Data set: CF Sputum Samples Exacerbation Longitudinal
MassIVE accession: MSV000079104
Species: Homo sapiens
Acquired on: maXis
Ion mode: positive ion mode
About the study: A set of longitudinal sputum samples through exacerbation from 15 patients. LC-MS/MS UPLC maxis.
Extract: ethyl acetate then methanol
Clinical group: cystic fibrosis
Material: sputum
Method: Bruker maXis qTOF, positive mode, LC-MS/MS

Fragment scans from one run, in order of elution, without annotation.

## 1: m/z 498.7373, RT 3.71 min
mz 182.0818; rel 100
mz 136.0782; rel 65
mz 217.1361; rel 46
mz 496.2274; rel 42
mz 295.1549; rel 34
mz 263.1417; rel 32
mz 245.1897; rel 31
mz 229.1606; rel 30
mz 306.1266; rel 25
mz 110.0727; rel 24
mz 272.1408; rel 24
mz 375.4333; rel 24
mz 316.0744; rel 23
mz 257.1397; rel 23

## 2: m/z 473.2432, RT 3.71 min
mz 215.1401; rel 100
mz 120.0802; rel 58
mz 231.1189; rel 16
mz 446.2058; rel 14
mz 339.7995; rel 14
mz 421.1873; rel 14
mz 373.7232; rel 13
mz 371.1345; rel 13
mz 362.6527; rel 13
mz 136.0784; rel 13
mz 303.0977; rel 13
mz 118.0841; rel 12
mz 375.6995; rel 12
mz 375.9156; rel 12

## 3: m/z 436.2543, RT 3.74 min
mz 386.1816; rel 100
mz 226.1234; rel 69
mz 120.0834; rel 67
mz 379.1871; rel 49
mz 369.1613; rel 40
mz 336.8892; rel 39
mz 347.0985; rel 39
mz 264.1116; rel 36
mz 420.8867; rel 36
mz 252.9095; rel 34
mz 374.8552; rel 34
mz 386.2514; rel 34
mz 229.1380; rel 33
mz 230.0728; rel 33

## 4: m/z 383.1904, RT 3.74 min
mz 197.1314; rel 100
mz 342.1036; rel 38
mz 338.6601; rel 37
mz 110.0757; rel 36
mz 132.1043; rel 36
mz 300.8980; rel 36
mz 288.9195; rel 35
mz 244.1095; rel 35
mz 299.1778; rel 35
mz 340.9157; rel 34
mz 160.0443; rel 33
mz 233.1258; rel 33
mz 362.1223; rel 33
mz 303.0526; rel 32

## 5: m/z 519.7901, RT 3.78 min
mz 132.1024; rel 100
mz 215.1407; rel 86
mz 398.1865; rel 46
mz 245.1881; rel 42
mz 235.1193; rel 34
mz 243.1383; rel 27
mz 120.0800; rel 24
mz 440.2435; rel 23
mz 285.2025; rel 21
mz 216.1420; rel 21
mz 233.1512; rel 20
mz 302.2104; rel 18
mz 171.1154; rel 17
mz 346.1796; rel 16

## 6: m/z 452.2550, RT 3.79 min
mz 173.1280; rel 100
mz 174.1364; rel 73
mz 229.1562; rel 59
mz 201.1222; rel 56
mz 120.0824; rel 48
mz 270.9704; rel 47
mz 434.8733; rel 47
mz 253.7901; rel 46
mz 136.0765; rel 45
mz 255.1423; rel 45
mz 304.1380; rel 44
mz 409.6512; rel 44
mz 331.1894; rel 43
mz 180.1089; rel 41

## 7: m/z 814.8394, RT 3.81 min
mz 229.1572; rel 100
mz 811.8378; rel 86
mz 812.3337; rel 68
mz 814.8476; rel 42
mz 812.8303; rel 31
mz 774.2429; rel 26
mz 747.1826; rel 26
mz 564.3238; rel 23
mz 672.7454; rel 22
mz 698.7451; rel 21
mz 542.1923; rel 20
mz 715.8674; rel 20
mz 216.1064; rel 19
mz 655.4313; rel 18

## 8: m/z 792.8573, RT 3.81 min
mz 229.1553; rel 100
mz 230.1590; rel 20
mz 787.4136; rel 13
mz 741.2376; rel 12
mz 630.2582; rel 12
mz 473.7074; rel 12
mz 719.9307; rel 11
mz 251.1055; rel 11
mz 297.1606; rel 11
mz 584.2169; rel 11
mz 612.1732; rel 11
mz 672.8228; rel 10
mz 559.2415; rel 10
mz 231.1639; rel 10

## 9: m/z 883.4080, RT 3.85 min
mz 407.1920; rel 100
mz 883.4085; rel 93
mz 666.3006; rel 81
mz 458.2407; rel 71
mz 409.2043; rel 52
mz 408.2013; rel 39
mz 863.6609; rel 38
mz 278.1327; rel 37
mz 791.6786; rel 37
mz 839.5707; rel 35
mz 860.2487; rel 35
mz 721.9185; rel 34
mz 294.1150; rel 34
mz 879.9261; rel 34

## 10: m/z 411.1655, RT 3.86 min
mz 370.8855; rel 100
mz 388.9014; rel 73
mz 371.8805; rel 69
mz 354.8716; rel 62
mz 130.0649; rel 50
mz 159.0915; rel 50
mz 330.9257; rel 48
mz 263.1400; rel 44
mz 229.1561; rel 42
mz 334.8632; rel 35
mz 291.9177; rel 35
mz 320.9119; rel 35
mz 124.0731; rel 34
mz 311.9271; rel 33

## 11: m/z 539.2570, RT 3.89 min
mz 263.1423; rel 100
mz 120.0835; rel 33
mz 212.1064; rel 25
mz 249.1260; rel 21
mz 264.1446; rel 19
mz 299.1862; rel 11
mz 325.1912; rel 11
mz 231.1176; rel 10
mz 325.1565; rel 10
mz 186.0926; rel 10
mz 361.6604; rel 9
mz 129.1075; rel 9
mz 330.1254; rel 9
mz 324.2289; rel 9

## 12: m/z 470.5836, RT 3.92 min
mz 132.1017; rel 100
mz 187.1455; rel 62
mz 225.0999; rel 59
mz 410.7168; rel 55
mz 424.7069; rel 46
mz 110.0721; rel 41
mz 431.6760; rel 38
mz 235.1216; rel 33
mz 240.1699; rel 30
mz 425.1999; rel 27
mz 318.1445; rel 25
mz 215.1425; rel 23
mz 300.1287; rel 22
mz 448.8785; rel 22

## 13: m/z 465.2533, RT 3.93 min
mz 370.8891; rel 100
mz 381.1914; rel 90
mz 110.0767; rel 71
mz 388.9005; rel 62
mz 268.1668; rel 60
mz 454.2461; rel 57
mz 371.8804; rel 55
mz 381.6944; rel 53
mz 378.8539; rel 52
mz 406.3683; rel 50
mz 385.6828; rel 49
mz 424.1988; rel 49
mz 132.1048; rel 48
mz 299.9218; rel 48

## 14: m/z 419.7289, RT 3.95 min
mz 200.1429; rel 100
mz 188.0907; rel 93
mz 272.1761; rel 92
mz 255.1475; rel 91
mz 159.0928; rel 86
mz 373.3039; rel 78
mz 178.1219; rel 75
mz 370.8223; rel 75
mz 317.3920; rel 74
mz 327.8621; rel 71
mz 352.3687; rel 71
mz 170.0618; rel 68
mz 398.0610; rel 67
mz 367.1158; rel 66

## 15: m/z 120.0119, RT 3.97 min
mz 106.0677; rel 100
mz 103.0524; rel 56
mz 107.0689; rel 39

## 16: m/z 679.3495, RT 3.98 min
mz 263.1390; rel 100
mz 234.1053; rel 51
mz 506.2498; rel 49
mz 558.2941; rel 42
mz 604.3688; rel 42
mz 653.4763; rel 41
mz 669.3943; rel 41
mz 590.2344; rel 41
mz 215.1449; rel 40
mz 414.7180; rel 40
mz 580.2490; rel 40
mz 544.8044; rel 40
mz 166.0901; rel 39
mz 550.2950; rel 39

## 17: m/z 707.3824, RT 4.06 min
mz 707.3851; rel 100
mz 686.7811; rel 58
mz 595.9390; rel 56
mz 590.8196; rel 55
mz 255.0981; rel 52
mz 358.2056; rel 51
mz 632.0582; rel 50
mz 560.2511; rel 50
mz 613.3654; rel 50
mz 292.1081; rel 49
mz 573.2899; rel 49
mz 107.9707; rel 48
mz 242.1824; rel 47
mz 329.1354; rel 47

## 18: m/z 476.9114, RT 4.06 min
mz 166.0867; rel 100
mz 343.8802; rel 68
mz 402.6563; rel 56
mz 458.7917; rel 54
mz 353.3706; rel 52
mz 462.7091; rel 50
mz 114.0554; rel 46
mz 348.1598; rel 46
mz 442.8364; rel 46
mz 183.0536; rel 46
mz 326.1526; rel 46
mz 448.2049; rel 45
mz 309.9478; rel 43
mz 178.0024; rel 42

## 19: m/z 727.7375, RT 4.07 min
mz 187.1461; rel 100
mz 330.1634; rel 64
mz 586.3196; rel 57
mz 554.2986; rel 53
mz 570.8052; rel 51
mz 272.1674; rel 49
mz 166.0875; rel 46
mz 247.1538; rel 45
mz 324.2218; rel 45
mz 458.8351; rel 45
mz 705.3365; rel 45
mz 507.2936; rel 44
mz 704.0211; rel 44
mz 374.2043; rel 43

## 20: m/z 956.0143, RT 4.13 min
mz 458.2490; rel 100
mz 116.0705; rel 74
mz 583.3071; rel 54
mz 729.3908; rel 51
mz 341.1803; rel 49
mz 742.8757; rel 44
mz 318.1423; rel 36
mz 844.8785; rel 35
mz 584.3105; rel 32
mz 327.6891; rel 31
mz 865.6741; rel 31
mz 189.1184; rel 30
mz 684.3736; rel 30
mz 825.6792; rel 29

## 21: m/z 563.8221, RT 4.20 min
mz 408.2552; rel 100
mz 312.1564; rel 74
mz 302.1737; rel 70
mz 294.1541; rel 65
mz 397.2437; rel 65
mz 425.2421; rel 56
mz 388.8940; rel 55
mz 173.1304; rel 48
mz 390.8976; rel 47
mz 267.1574; rel 47
mz 498.5237; rel 45
mz 376.2359; rel 44
mz 411.8657; rel 43
mz 452.0050; rel 42

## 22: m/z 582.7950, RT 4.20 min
mz 582.7937; rel 100
mz 516.2667; rel 30
mz 454.1231; rel 27
mz 447.8595; rel 27
mz 509.2544; rel 25
mz 223.1202; rel 24
mz 254.1486; rel 24
mz 567.7979; rel 24
mz 574.2911; rel 24
mz 228.1299; rel 23
mz 461.9218; rel 23
mz 475.2768; rel 23
mz 473.4389; rel 22
mz 508.8458; rel 22

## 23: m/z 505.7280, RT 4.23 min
mz 456.6968; rel 100
mz 388.8991; rel 82
mz 498.7326; rel 76
mz 362.2057; rel 69
mz 366.3917; rel 69
mz 147.1400; rel 67
mz 160.0468; rel 63
mz 235.1754; rel 62
mz 173.1267; rel 61
mz 470.7363; rel 61
mz 322.4003; rel 61
mz 311.1384; rel 60
mz 429.8330; rel 60
mz 447.1943; rel 59

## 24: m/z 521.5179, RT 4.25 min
mz 498.4988; rel 100
mz 383.8051; rel 51
mz 451.5101; rel 49
mz 499.9689; rel 48
mz 233.1744; rel 47
mz 391.8199; rel 45
mz 480.4976; rel 45
mz 424.8097; rel 43
mz 434.9895; rel 43
mz 120.0748; rel 42
mz 417.8569; rel 41
mz 507.4827; rel 41
mz 507.5178; rel 41
mz 159.1141; rel 41

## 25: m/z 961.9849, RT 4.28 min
mz 959.9709; rel 100
mz 961.9730; rel 25
mz 729.3948; rel 22
mz 730.4062; rel 19
mz 650.8690; rel 18
mz 486.3085; rel 18
mz 573.3661; rel 17
mz 381.6948; rel 17
mz 751.9121; rel 17
mz 835.2168; rel 16
mz 116.0749; rel 16
mz 686.3587; rel 16
mz 839.2823; rel 16
mz 438.7416; rel 16

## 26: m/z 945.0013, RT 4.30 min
mz 798.4351; rel 100
mz 473.1748; rel 91
mz 902.3772; rel 88
mz 944.9993; rel 83
mz 177.1087; rel 78
mz 472.2488; rel 73
mz 229.1637; rel 70
mz 442.1959; rel 68
mz 202.0847; rel 64
mz 477.2486; rel 64
mz 781.0693; rel 62
mz 915.9089; rel 61
mz 176.9710; rel 60
mz 409.2606; rel 60

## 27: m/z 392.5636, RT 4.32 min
mz 149.0236; rel 100
mz 312.9175; rel 35
mz 316.8463; rel 33
mz 294.8972; rel 30
mz 338.8866; rel 29
mz 348.3752; rel 27
mz 365.8738; rel 27
mz 372.8951; rel 25
mz 300.8463; rel 24
mz 372.2204; rel 24
mz 313.3770; rel 23
mz 308.8906; rel 23
mz 300.9127; rel 22
mz 346.8946; rel 22

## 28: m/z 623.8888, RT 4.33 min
mz 622.0382; rel 100
mz 247.1120; rel 42
mz 215.1420; rel 21
mz 549.7769; rel 14
mz 463.3815; rel 12
mz 447.0260; rel 12
mz 462.8162; rel 12
mz 494.1741; rel 12
mz 213.1573; rel 12
mz 132.1066; rel 11
mz 622.2348; rel 11
mz 248.1153; rel 11
mz 254.1581; rel 11
mz 484.7911; rel 11

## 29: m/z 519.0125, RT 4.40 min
mz 498.5063; rel 100
mz 451.4976; rel 88
mz 507.4964; rel 76
mz 442.4834; rel 73
mz 171.0798; rel 56
mz 456.6671; rel 56
mz 475.8063; rel 54
mz 368.8224; rel 53
mz 404.9640; rel 53
mz 203.1101; rel 50
mz 320.8477; rel 50
mz 390.6783; rel 49
mz 381.1312; rel 47
mz 433.9897; rel 47

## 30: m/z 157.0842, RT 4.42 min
mz 133.9799; rel 100
mz 115.9672; rel 82
mz 142.9847; rel 58
mz 97.9590; rel 41
mz 124.9759; rel 35
mz 116.9330; rel 34
mz 134.9413; rel 31
mz 154.9443; rel 31
mz 97.9886; rel 26
mz 152.9536; rel 25
mz 140.9609; rel 24
mz 88.9512; rel 23
mz 145.0759; rel 21
mz 106.9640; rel 21
